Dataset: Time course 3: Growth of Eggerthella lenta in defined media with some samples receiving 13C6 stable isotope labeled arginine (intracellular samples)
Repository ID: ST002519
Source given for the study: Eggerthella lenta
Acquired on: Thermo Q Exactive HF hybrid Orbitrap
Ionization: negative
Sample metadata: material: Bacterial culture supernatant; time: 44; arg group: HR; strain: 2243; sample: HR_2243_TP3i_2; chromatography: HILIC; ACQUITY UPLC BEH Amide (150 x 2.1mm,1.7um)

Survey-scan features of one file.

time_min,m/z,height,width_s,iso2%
5.14,187.9077,2.8e4,12,-
5.14,263.8898,1.8e4,39,-
5.14,189.8117,1.7e4,31,-
5.16,155.8971,2.5e4,62,-
5.17,275.8800,3.5e4,82,-
5.18,118.0510,1.6e5,152,-
5.18,116.0718,1.2e5,39,-
5.18,122.0248,1.5e4,13,-
5.20,113.0086,1.9e4,6,-
5.21,187.9100,2.8e4,26,-
5.21,385.8452,2.5e4,45,-
5.21,212.1337,2.2e4,29,-
5.24,90.9871,4.6e4,5,-
5.26,186.8643,2.8e4,63,-
5.27,118.0510,1.8e5,3,-
5.27,117.0433,1.6e4,10,-
5.28,190.8785,1.9e4,5,-
5.29,199.8870,8.6e4,97,-
5.29,103.9203,2.6e4,37,-
5.29,274.1124,2.5e4,10,-
5.29,212.1302,2.3e4,6,-
5.31,326.8303,2.8e4,57,-
5.32,387.8430,1.8e4,29,-
5.34,130.0510,1.7e5,33,-
5.34,146.0460,2.6e4,59,-
5.34,128.0375,1.5e4,13,-
5.36,118.0510,1.8e5,10,-
5.36,134.0473,8.5e4,39,-
5.36,170.9970,5.1e4,4,-
5.36,179.1247,4.0e4,54,-
5.36,203.1039,3.5e4,39,-
5.36,141.0307,3.5e4,50,-
5.36,364.8729,2.0e4,9,-
5.37,140.9862,7.2e4,10,-
5.37,91.0063,3.0e4,14,-
5.37,187.9067,2.8e4,13,-
5.37,190.9761,2.1e4,23,-
5.37,189.9047,2.0e4,28,-
5.37,214.9366,1.8e4,23,-
5.37,187.8711,1.8e4,39,-
5.37,240.8556,1.6e4,40,-
5.38,146.9714,1.8e4,22,-
5.39,212.0213,2.0e4,7,-
5.39,271.9215,1.5e4,37,-
5.42,145.0256,2.1e4,5,-
5.43,130.0510,1.7e5,10,-
5.43,111.0201,1.6e5,33,-
5.43,207.0512,2.1e4,47,-
5.44,214.8232,1.7e4,5,-
5.46,140.9862,6.2e4,5,-
5.49,116.9286,2.0e5,19,-
5.49,118.0510,1.6e5,3,-
5.49,116.0718,1.3e5,23,-
5.49,187.9083,2.9e4,14,-
5.49,113.0078,2.6e4,48,-
5.50,89.0245,1.6e5,6,-
5.50,91.0056,3.8e4,6,-
5.50,151.0262,2.2e4,5,-
5.52,248.0803,3.3e4,5,-
5.52,89.0053,3.0e4,29,-
5.52,497.1684,1.7e4,7,-
5.53,242.0157,1.8e4,43,-
5.53,212.0166,1.8e4,7,-
5.53,214.8230,1.6e4,41,-
5.54,91.0004,2.0e4,14,-
5.56,112.9644,1.7e4,6,-
5.57,89.0245,1.4e5,6,-
5.57,146.0282,4.2e4,28,-
5.57,486.7669,2.2e4,46,-
5.58,61.9797,3.6e4,5,-
5.58,91.0006,2.8e4,8,-
5.58,187.8159,2.4e4,6,-
5.58,190.8821,1.7e4,6,-
5.58,194.0461,1.6e4,4,-
5.59,358.8470,1.5e4,40,-
5.59,100.9051,1.5e4,10,-
5.62,340.8361,5.1e4,106,-
5.62,119.0542,3.4e4,92,-
5.62,212.0197,2.5e4,27,-
5.62,143.0544,1.7e4,31,-
5.62,146.9331,1.7e4,8,-
5.63,101.9810,3.3e4,39,-
5.64,124.9841,5.4e4,25,-
5.64,197.9633,4.3e4,115,-
5.72,341.8361,2.6e4,40,-
5.72,112.9638,1.8e4,8,-
5.72,185.9496,1.5e4,69,-
5.73,116.9286,1.8e5,4,-
5.73,90.9884,5.1e4,9,-
5.73,61.9797,3.9e4,5,-
5.73,167.8890,2.0e4,21,-
5.74,187.8576,4.6e4,7,-
5.74,124.9841,4.5e4,20,-
5.74,84.0092,4.0e4,41,-
5.75,111.0201,1.5e5,5,-
5.75,89.0245,1.4e5,6,-
5.75,68.9958,1.4e5,62,-
5.75,366.0320,3.9e4,4,-
5.75,283.0972,3.8e4,4,-
5.75,305.0792,3.5e4,4,-
